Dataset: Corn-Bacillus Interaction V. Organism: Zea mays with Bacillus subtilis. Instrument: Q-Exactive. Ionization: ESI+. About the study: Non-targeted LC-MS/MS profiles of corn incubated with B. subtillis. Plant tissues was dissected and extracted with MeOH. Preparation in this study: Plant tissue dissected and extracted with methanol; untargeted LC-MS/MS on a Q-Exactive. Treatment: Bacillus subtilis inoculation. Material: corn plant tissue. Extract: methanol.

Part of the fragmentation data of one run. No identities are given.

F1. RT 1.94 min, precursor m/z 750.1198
- 147.044(576)
- 166.050(214)
- 178.050(437)
- 179.056(98)
- 185.042(1000)
- 194.045(175)
- 196.063(101)
- 203.056(201)
- 219.022(97)
- 231.014(134)
- 231.048(529)
- 252.022(126)
- 270.033(296)
- 294.028(678)
- 312.038(504)
- 336.039(279)
- 380.102(239)
- 396.098(574)
- 397.100(113)
- 398.064(132)
- 414.076(94)
- 586.070(237)

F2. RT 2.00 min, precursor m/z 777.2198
- 110.060(46)
- 123.044(51)
- 137.047(51)
- 138.055(43)
- 153.054(57)
- 166.050(884)
- 167.053(85)
- 181.037(122)
- 194.045(1000)
- 195.048(104)
- 196.060(594)
- 197.064(62)
- 212.055(351)
- 213.059(37)
- 224.055(940)
- 225.059(120)
- 242.066(187)

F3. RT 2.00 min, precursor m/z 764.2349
- 85.028(54)
- 110.060(33)
- 123.044(32)
- 138.055(46)
- 166.050(916)
- 167.053(77)
- 194.045(1000)
- 195.048(102)
- 212.055(653)
- 213.059(67)

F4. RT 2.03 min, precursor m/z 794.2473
- 137.047(30)
- 153.055(51)
- 166.050(190)
- 181.037(102)
- 194.045(185)
- 196.060(606)
- 197.064(67)
- 212.055(113)
- 224.055(1000)
- 225.059(140)
- 242.066(502)
- 243.069(64)

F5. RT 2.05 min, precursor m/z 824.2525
- 153.056(38)
- 177.055(70)
- 181.037(86)
- 196.060(605)
- 197.064(56)
- 224.055(1000)
- 225.059(146)
- 242.066(576)
- 243.069(61)
- 419.196(34)
- 420.201(40)

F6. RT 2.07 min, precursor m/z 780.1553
- 77.104(37)
- 83.892(34)
- 95.961(34)
- 145.030(72)
- 147.046(42)
- 166.052(60)
- 177.057(252)
- 185.042(1000)
- 194.047(59)
- 199.039(163)
- 203.055(69)
- 231.047(664)
- 352.293(44)
- 396.090(855)
- 397.054(44)
- 397.101(170)
- 426.105(58)

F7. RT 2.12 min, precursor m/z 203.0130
- 84.961(157)
- 114.056(44)
- 122.061(52)
- 127.030(76)
- 129.015(73)
- 136.040(61)
- 138.021(175)
- 138.056(37)
- 139.982(240)
- 141.028(375)
- 150.031(1000)
- 152.004(37)
- 159.038(67)
- 161.023(208)
- 165.042(420)
- 166.035(48)
- 178.051(50)
- 179.999(69)
- 189.040(63)
- 194.015(55)
- 194.030(89)
- 198.007(421)

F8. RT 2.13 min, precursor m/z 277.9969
- 84.960(1000)
- 102.970(232)
- 120.981(107)
- 240.018(37)
- 248.053(43)
- 277.997(52)

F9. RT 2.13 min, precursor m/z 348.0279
- 95.049(74)
- 151.979(189)
- 164.034(64)
- 181.990(435)
- 200.001(65)
- 209.985(1000)
- 210.988(111)
- 212.001(190)
- 212.985(128)
- 221.985(200)
- 225.980(96)
- 230.995(74)
- 237.980(261)
- 239.996(417)
- 240.998(56)
- 243.973(81)
- 255.990(440)
- 265.974(320)
- 283.985(88)
- 285.985(93)
- 307.000(172)
- 325.012(99)

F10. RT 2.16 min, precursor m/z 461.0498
- 84.960(1000)
- 102.970(226)
- 103.039(174)
- 120.982(106)
- 136.041(110)
- 166.050(197)
- 194.012(242)
- 209.000(201)
- 212.023(258)
- 214.018(150)
- 215.022(214)
- 224.023(920)
- 227.014(148)
- 228.021(153)
- 240.018(711)
- 242.034(545)
- 250.006(101)
- 258.028(583)
- 268.013(194)
- 277.997(818)
- 296.007(627)
- 387.058(157)

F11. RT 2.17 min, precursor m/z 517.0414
- 136.039(1000)
- 150.020(139)
- 165.042(804)
- 166.051(175)
- 195.969(365)
- 209.985(548)
- 213.982(210)
- 224.976(590)
- 225.981(156)
- 235.968(208)
- 239.998(151)
- 240.971(348)
- 249.983(170)
- 253.979(190)
- 254.985(139)
- 257.002(220)
- 265.978(185)
- 266.982(796)
- 267.990(162)
- 272.993(287)
- 283.989(191)
- 345.080(288)

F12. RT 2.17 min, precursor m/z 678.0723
- 110.061(83)
- 116.967(80)
- 123.045(80)
- 136.040(76)
- 166.050(705)
- 216.030(114)
- 233.991(232)
- 236.003(1000)
- 237.008(107)
- 245.990(98)
- 248.003(613)
- 249.008(94)
- 263.998(404)
- 265.006(99)
- 268.187(62)
- 274.995(121)
- 276.001(84)
- 291.996(112)
- 313.318(67)
- 339.050(70)
- 462.054(63)
- 614.137(66)

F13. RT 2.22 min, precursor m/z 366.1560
- 90.977(25)
- 140.070(32)
- 147.046(29)
- 153.057(85)
- 214.110(35)
- 217.088(28)
- 220.075(28)
- 235.101(27)
- 259.123(28)
- 274.111(27)
- 278.179(104)
- 288.126(32)
- 290.142(130)
- 291.145(36)
- 319.111(73)
- 320.113(26)
- 322.170(36)
- 334.128(395)
- 335.135(95)
- 335.167(75)
- 347.240(81)
- 366.157(1000)

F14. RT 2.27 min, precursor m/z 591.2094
- 175.039(81)
- 185.044(28)
- 219.067(116)
- 232.074(380)
- 233.077(41)
- 267.120(551)
- 268.127(73)
- 351.105(244)
- 352.114(30)
- 365.121(218)
- 429.175(336)
- 430.181(82)
- 591.206(1000)

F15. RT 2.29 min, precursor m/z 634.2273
- 93.034(112)
- 106.041(81)
- 121.065(135)
- 125.060(75)
- 149.060(385)
- 150.065(35)
- 153.091(118)
- 177.055(334)
- 178.058(40)
- 181.086(284)
- 182.090(44)
- 198.053(114)
- 209.053(34)
- 209.081(1000)
- 210.085(141)
- 216.063(238)
- 217.122(37)
- 314.171(82)
- 473.142(36)

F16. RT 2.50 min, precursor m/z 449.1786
- 271.108(100)
- 287.056(150)
- 287.095(55)
- 287.125(1000)
- 288.128(206)
- 289.075(51)
- 449.178(667)

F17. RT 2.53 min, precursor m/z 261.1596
- 84.960(23)
- 90.977(49)
- 123.082(22)
- 165.042(487)
- 166.048(87)
- 181.040(67)
- 191.084(75)
- 198.007(121)
- 204.045(70)
- 211.032(65)
- 218.043(174)
- 219.099(80)
- 220.105(20)
- 227.045(453)
- 237.911(39)
- 240.022(81)
- 240.989(146)
- 243.153(59)
- 256.017(84)
- 258.032(61)
- 259.003(48)
- 261.159(1000)

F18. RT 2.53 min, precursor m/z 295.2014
- 84.960(45)
- 88.953(61)
- 90.978(25)
- 158.928(27)
- 165.042(47)
- 166.050(106)
- 189.037(36)
- 200.032(23)
- 204.934(50)
- 212.042(25)
- 226.029(41)
- 232.169(27)
- 232.928(191)
- 246.035(75)
- 250.939(127)
- 260.169(30)
- 272.009(27)
- 272.039(58)
- 274.030(217)
- 277.191(162)
- 278.195(34)
- 295.201(1000)

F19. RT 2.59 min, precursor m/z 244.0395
- 179.997(237)
- 198.007(1000)
- 199.011(92)
- 216.018(145)
- 221.027(37)

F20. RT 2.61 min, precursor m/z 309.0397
- 84.960(1000)
- 102.970(180)
- 120.982(65)
- 162.010(104)
- 166.052(43)
- 189.039(79)
- 212.042(83)
- 225.069(87)
- 240.021(108)
- 250.006(76)
- 250.077(77)
- 251.084(38)
- 253.060(179)
- 258.031(75)
- 267.986(46)
- 268.013(897)
- 269.021(105)
- 278.073(100)
- 286.023(381)
- 292.155(76)
- 293.096(96)

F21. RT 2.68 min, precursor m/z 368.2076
- 118.086(35)
- 124.088(75)
- 147.045(40)
- 173.098(49)
- 175.114(59)
- 179.070(398)
- 180.076(56)
- 201.091(101)
- 203.107(94)
- 219.102(83)
- 221.117(1000)
- 222.121(151)
- 251.131(61)
- 289.111(47)
- 289.148(122)
- 307.159(119)
- 368.208(109)

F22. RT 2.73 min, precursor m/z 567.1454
- 110.061(121)
- 127.040(60)
- 138.055(354)
- 166.050(1000)
- 167.056(72)
- 184.076(62)
- 194.045(187)

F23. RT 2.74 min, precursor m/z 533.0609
- 343.012(139)
- 360.983(37)
- 361.023(1000)
- 362.026(176)
- 379.033(209)
- 380.043(53)
- 429.056(49)
- 487.055(320)
- 488.067(88)
- 505.075(55)

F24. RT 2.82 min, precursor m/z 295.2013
- 81.071(15)
- 84.960(28)
- 102.092(6)
- 123.118(11)
- 135.093(11)
- 137.071(20)
- 138.080(16)
- 151.087(51)
- 152.095(22)
- 158.930(16)
- 176.939(24)
- 186.926(14)
- 204.933(38)
- 214.920(17)
- 222.944(18)
- 232.907(10)
- 232.928(183)
- 250.939(116)
- 265.158(6)
- 295.201(1000)

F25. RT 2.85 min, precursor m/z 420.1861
- 95.050(53)
- 105.071(43)
- 107.050(52)
- 121.065(97)
- 133.066(70)
- 185.133(94)
- 203.147(74)
- 213.131(77)
- 231.138(166)
- 232.144(49)
- 249.125(50)
- 249.148(1000)
- 250.152(199)
- 259.136(52)
- 287.059(53)
- 295.158(49)
- 339.150(60)
- 367.145(78)
- 385.154(45)

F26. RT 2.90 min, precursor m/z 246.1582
- 124.087(274)
- 178.120(213)
- 205.131(1000)
- 206.135(144)

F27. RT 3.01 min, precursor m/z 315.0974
- 84.960(30)
- 177.056(34)
- 201.094(192)
- 217.061(1000)
- 218.065(138)
- 232.932(131)
- 250.943(113)
- 297.161(39)
- 315.097(247)

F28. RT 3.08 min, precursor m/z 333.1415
- 105.071(42)
- 161.061(32)
- 227.121(50)
- 241.098(324)
- 242.102(37)
- 255.113(1000)
- 256.116(246)
- 283.107(607)
- 284.110(179)
- 301.118(526)
- 302.126(108)
- 315.125(32)
- 317.142(86)
- 317.191(30)

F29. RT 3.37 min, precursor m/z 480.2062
- 90.977(31)
- 93.070(41)
- 109.102(48)
- 110.072(106)
- 121.066(138)
- 133.066(39)
- 135.082(39)
- 156.078(32)
- 173.120(35)
- 185.133(87)
- 203.145(48)
- 213.129(90)
- 231.141(166)
- 249.125(54)
- 249.148(1000)
- 250.156(232)
- 315.183(50)
- 377.162(37)
- 403.473(31)
- 427.169(108)
- 447.351(34)

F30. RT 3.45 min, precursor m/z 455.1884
- 109.920(30)
- 113.022(61)
- 114.030(241)
- 121.067(28)
- 137.097(37)
- 140.069(49)
- 147.047(27)
- 173.119(39)
- 181.013(62)
- 229.032(307)
- 230.042(59)
- 238.147(37)
- 248.142(140)
- 249.150(173)
- 275.005(31)
- 300.161(32)
- 302.163(62)
- 350.200(56)
- 364.219(51)
- 382.228(51)
- 397.174(354)
- 455.188(1000)

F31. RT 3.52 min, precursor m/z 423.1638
- 84.045(61)
- 84.081(37)
- 90.978(176)
- 141.845(31)
- 147.077(63)
- 220.938(187)
- 221.120(48)
- 282.167(1000)
- 283.175(50)
- 288.924(67)
- 291.196(40)
- 363.216(32)
- 380.282(46)
- 392.203(120)
- 393.206(45)
- 420.790(32)
- 423.162(847)

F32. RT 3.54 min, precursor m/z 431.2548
- 137.108(5)
- 245.129(12)
- 259.108(16)
- 260.119(7)
- 273.123(82)
- 274.131(104)
- 275.136(30)
- 287.139(16)
- 368.192(5)
- 416.237(7)
- 431.254(1000)

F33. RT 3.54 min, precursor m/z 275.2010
- 79.055(275)
- 81.071(355)
- 91.055(332)
- 93.071(346)
- 95.087(391)
- 105.071(829)
- 107.087(362)
- 119.087(618)
- 131.088(331)
- 133.103(1000)
- 135.119(279)
- 145.104(492)
- 147.119(499)
- 149.098(252)
- 159.119(325)
- 161.134(137)
- 163.114(337)
- 186.971(257)
- 210.955(463)
- 230.121(248)
- 257.194(267)
- 259.157(187)

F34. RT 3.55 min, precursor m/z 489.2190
- 99.988(50)
- 137.132(47)
- 140.069(101)
- 284.819(51)
- 341.187(57)
- 377.199(90)
- 397.182(275)
- 398.182(97)
- 429.208(237)
- 430.208(63)
- 437.368(53)
- 489.219(1000)

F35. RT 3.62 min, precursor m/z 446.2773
- 123.055(138)
- 136.062(1000)
- 137.066(50)
- 446.277(333)

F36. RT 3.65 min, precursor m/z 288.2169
- 81.070(54)
- 90.977(817)
- 95.086(34)
- 119.087(40)
- 123.118(33)
- 124.088(79)
- 161.098(35)
- 165.115(39)
- 166.099(59)
- 212.110(97)
- 220.935(239)
- 225.046(81)
- 228.090(209)
- 229.097(238)
- 229.133(301)
- 242.105(279)
- 243.111(32)
- 257.128(1000)
- 258.131(147)

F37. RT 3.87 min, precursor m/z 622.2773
- 140.070(27)
- 153.057(28)
- 176.972(28)
- 177.066(26)
- 184.073(199)
- 203.044(55)
- 221.056(57)
- 251.067(37)
- 278.080(212)
- 349.180(250)
- 350.189(32)
- 475.232(42)
- 476.228(33)
- 493.233(873)
- 494.240(283)
- 495.236(32)
- 537.855(34)
- 577.261(39)
- 604.281(34)
- 605.266(49)
- 622.276(1000)

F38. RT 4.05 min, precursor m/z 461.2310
- 81.071(235)
- 93.071(219)
- 95.087(146)
- 105.072(214)
- 107.087(139)
- 113.002(193)
- 119.087(168)
- 133.103(192)
- 136.064(372)
- 137.062(614)
- 145.104(170)
- 147.119(256)
- 171.120(183)
- 257.195(151)
- 275.206(1000)
- 276.209(258)
- 277.180(473)
- 293.217(171)
- 295.196(222)
- 349.245(780)
- 350.241(174)
- 351.224(271)

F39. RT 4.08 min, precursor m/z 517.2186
- 134.983(42)
- 137.060(94)
- 184.076(50)
- 277.184(40)
- 349.200(107)
- 405.177(34)
- 405.225(1000)
- 406.229(302)
- 423.240(39)
- 517.217(196)

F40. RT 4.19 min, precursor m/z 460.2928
- 136.062(1000)
- 137.066(65)
- 460.292(319)

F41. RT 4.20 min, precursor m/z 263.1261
- 81.071(17)
- 166.050(312)
- 178.050(66)
- 220.097(126)
- 221.102(11)
- 246.150(10)
- 263.125(1000)

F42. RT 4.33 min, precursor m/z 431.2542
- 105.070(51)
- 140.068(31)
- 200.203(15)
- 254.215(24)
- 272.222(70)
- 273.225(29)
- 293.222(344)
- 294.225(76)
- 306.206(49)
- 431.254(1000)

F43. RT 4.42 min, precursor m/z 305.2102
- 79.054(349)
- 81.070(783)
- 90.978(210)
- 91.054(297)
- 93.070(374)
- 95.050(267)
- 95.086(248)
- 105.070(290)
- 107.086(377)
- 109.065(495)
- 109.102(244)
- 119.085(412)
- 121.102(213)
- 131.086(396)
- 133.103(249)
- 135.082(363)
- 145.101(310)
- 149.096(366)
- 161.098(240)
- 273.184(473)
- 275.200(383)
- 289.179(1000)

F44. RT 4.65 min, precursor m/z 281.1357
- 81.070(67)
- 82.946(140)
- 83.086(119)
- 84.960(36)
- 95.086(44)
- 97.102(54)
- 109.102(72)
- 121.102(43)
- 123.118(43)
- 133.066(69)
- 135.081(40)
- 152.072(52)
- 161.135(39)
- 216.953(45)
- 234.963(70)
- 281.136(1000)

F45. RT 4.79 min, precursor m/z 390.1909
- 149.023(1000)
- 150.027(45)
- 166.052(35)
- 167.034(111)
- 193.123(48)
- 255.095(30)
- 267.094(34)
- 269.106(101)
- 285.100(43)
- 349.175(48)
- 367.186(35)

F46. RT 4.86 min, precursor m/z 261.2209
- 79.055(404)
- 81.071(461)
- 90.977(764)
- 93.070(763)
- 95.086(737)
- 105.071(259)
- 107.086(604)
- 109.102(151)
- 119.087(304)
- 121.101(858)
- 131.087(174)
- 133.103(427)
- 135.117(801)
- 145.102(163)
- 147.119(306)
- 149.132(706)
- 159.119(322)
- 161.134(319)
- 163.148(605)
- 173.134(169)
- 177.166(150)
- 243.210(1000)

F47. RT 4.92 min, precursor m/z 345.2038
- 235.131(5)
- 345.204(1000)

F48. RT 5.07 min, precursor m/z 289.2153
- 79.054(208)
- 81.070(363)
- 83.086(190)
- 91.054(490)
- 93.070(260)
- 95.049(240)
- 95.086(303)
- 105.070(857)
- 107.086(272)
- 117.070(189)
- 119.086(834)
- 131.086(330)
- 133.101(1000)
- 135.080(213)
- 145.101(510)
- 147.117(651)
- 159.117(442)
- 161.133(278)
- 173.133(236)
- 239.179(178)
- 257.190(308)
- 273.185(181)

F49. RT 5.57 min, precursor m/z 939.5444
- 496.177(34)
- 497.182(198)
- 498.185(95)
- 499.183(32)
- 524.169(67)
- 525.163(35)
- 556.196(932)
- 557.198(532)
- 558.197(170)
- 569.203(73)
- 570.207(62)
- 587.213(31)
- 597.200(67)
- 598.203(39)
- 629.225(1000)
- 630.228(552)
- 631.226(193)
- 661.252(258)
- 662.254(157)
- 663.250(55)

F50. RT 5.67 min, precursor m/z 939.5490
- 497.182(195)
- 498.185(102)
- 524.169(42)
- 525.167(31)
- 556.196(940)
- 557.198(536)
- 558.197(162)
- 569.204(81)
- 570.209(53)
- 597.198(54)
- 598.201(37)
- 629.225(1000)
- 630.228(568)
- 631.226(201)
- 661.251(255)
- 662.254(127)
- 663.249(52)

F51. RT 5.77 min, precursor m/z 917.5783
- 479.243(77)
- 480.250(41)
- 493.259(45)
- 537.249(66)
- 547.234(39)
- 551.265(1000)
- 552.270(585)
- 553.275(132)
- 579.260(38)
- 607.255(55)
- 639.282(191)
- 640.285(80)
- 830.568(38)
- 917.579(102)

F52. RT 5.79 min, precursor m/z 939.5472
- 497.181(175)
- 498.196(62)
- 524.181(51)
- 556.071(33)
- 556.196(1000)
- 557.198(547)
- 558.196(163)
- 569.203(87)
- 570.206(53)
- 587.229(33)
- 597.204(54)
- 601.232(62)
- 629.126(30)
- 629.225(909)
- 630.227(531)
- 631.226(201)
- 661.251(327)
- 662.252(149)
- 663.254(47)

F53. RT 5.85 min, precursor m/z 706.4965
- 327.078(133)
- 383.141(343)
- 384.144(65)
- 439.203(612)
- 440.207(144)
- 495.266(1000)
- 496.269(278)
- 497.273(36)
- 551.329(450)
- 552.332(144)
- 607.391(427)
- 608.395(162)
- 663.454(253)
- 664.458(100)

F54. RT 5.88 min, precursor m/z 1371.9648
- 327.085(63)
- 383.141(193)
- 384.146(67)
- 439.203(488)
- 440.207(216)
- 441.211(39)
- 495.266(1000)
- 496.269(489)
- 497.272(84)
- 551.328(554)
- 552.332(321)
- 553.335(66)
- 597.487(36)
- 607.391(607)
- 608.395(382)
- 609.400(84)
- 663.347(41)
- 663.454(899)
- 664.458(620)
- 665.463(155)
- 708.512(91)
- 709.515(67)

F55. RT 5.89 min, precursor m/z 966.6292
- 87.045(34)
- 117.092(79)
- 146.095(34)
- 203.110(107)
- 219.177(34)
- 259.145(42)
- 259.169(1000)
- 260.172(158)
- 306.282(52)
- 404.204(72)
- 405.207(35)

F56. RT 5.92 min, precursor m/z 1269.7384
- 461.232(40)
- 547.270(229)
- 548.273(83)
- 607.292(1000)
- 608.295(399)
- 609.297(40)

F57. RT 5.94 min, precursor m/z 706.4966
- 327.078(134)
- 383.141(332)
- 384.144(68)
- 439.203(605)
- 440.207(138)
- 495.266(1000)
- 496.269(279)
- 497.272(34)
- 551.328(504)
- 552.332(167)
- 607.391(519)
- 608.395(197)
- 609.398(31)
- 663.454(338)
- 664.457(139)

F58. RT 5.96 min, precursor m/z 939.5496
- 497.182(177)
- 498.184(100)
- 524.170(57)
- 556.196(989)
- 557.198(601)
- 558.198(166)
- 569.204(65)
- 570.218(48)
- 587.225(41)
- 597.201(76)
- 598.211(32)
- 629.225(1000)
- 630.227(578)
- 631.225(178)
- 661.251(284)
- 662.252(167)
- 663.249(67)

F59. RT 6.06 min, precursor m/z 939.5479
- 497.181(179)
- 498.187(67)
- 524.182(59)
- 556.196(944)
- 557.199(531)
- 558.196(172)
- 569.204(85)
- 570.219(30)
- 587.228(45)
- 597.200(80)
- 598.221(33)
- 629.125(36)
- 629.225(1000)
- 630.228(526)
- 631.226(185)
- 661.252(264)
- 662.254(175)
- 663.249(59)

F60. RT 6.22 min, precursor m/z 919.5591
- 511.238(71)
- 515.276(64)
- 521.231(60)
- 525.210(82)
- 539.226(87)
- 571.255(186)
- 572.268(63)
- 581.239(1000)
- 582.243(455)
- 583.246(76)
- 599.250(587)
- 600.253(217)
- 609.236(81)
- 640.291(69)
- 641.263(165)
- 642.268(77)
- 859.536(337)
- 860.542(307)
- 861.562(66)
- 877.544(154)
- 878.554(99)
- 919.566(90)

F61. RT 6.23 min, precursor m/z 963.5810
- 547.244(114)
- 559.244(109)
- 581.242(328)
- 582.250(95)
- 585.227(104)
- 593.239(197)
- 599.249(263)
- 603.227(230)
- 604.236(124)
- 621.237(216)
- 635.251(591)
- 636.256(282)
- 652.264(104)
- 653.261(1000)
- 654.265(470)
- 685.284(271)
- 686.295(129)
- 797.518(183)
- 859.539(155)
- 931.575(146)
- 932.580(101)
- 963.579(210)

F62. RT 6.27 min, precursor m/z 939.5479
- 497.181(140)
- 498.185(70)
- 513.178(61)
- 524.166(64)
- 525.221(105)
- 526.218(94)
- 527.209(64)
- 555.187(94)
- 556.195(930)
- 557.198(515)
- 558.197(149)
- 569.204(93)
- 597.199(83)
- 601.230(384)
- 602.232(359)
- 603.231(202)
- 629.225(1000)
- 630.227(582)
- 631.226(194)
- 661.251(279)
- 662.254(174)
- 663.251(66)

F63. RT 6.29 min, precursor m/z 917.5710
- 465.230(263)
- 466.240(124)
- 479.253(124)
- 480.250(156)
- 503.244(1000)
- 504.248(366)
- 521.255(246)
- 547.233(219)
- 551.265(227)
- 552.275(251)
- 553.285(130)
- 565.246(610)
- 566.251(223)
- 579.261(521)
- 580.264(335)
- 607.255(345)
- 608.271(146)
- 639.284(617)
- 640.286(294)
- 885.552(357)
- 886.557(251)
- 917.569(296)
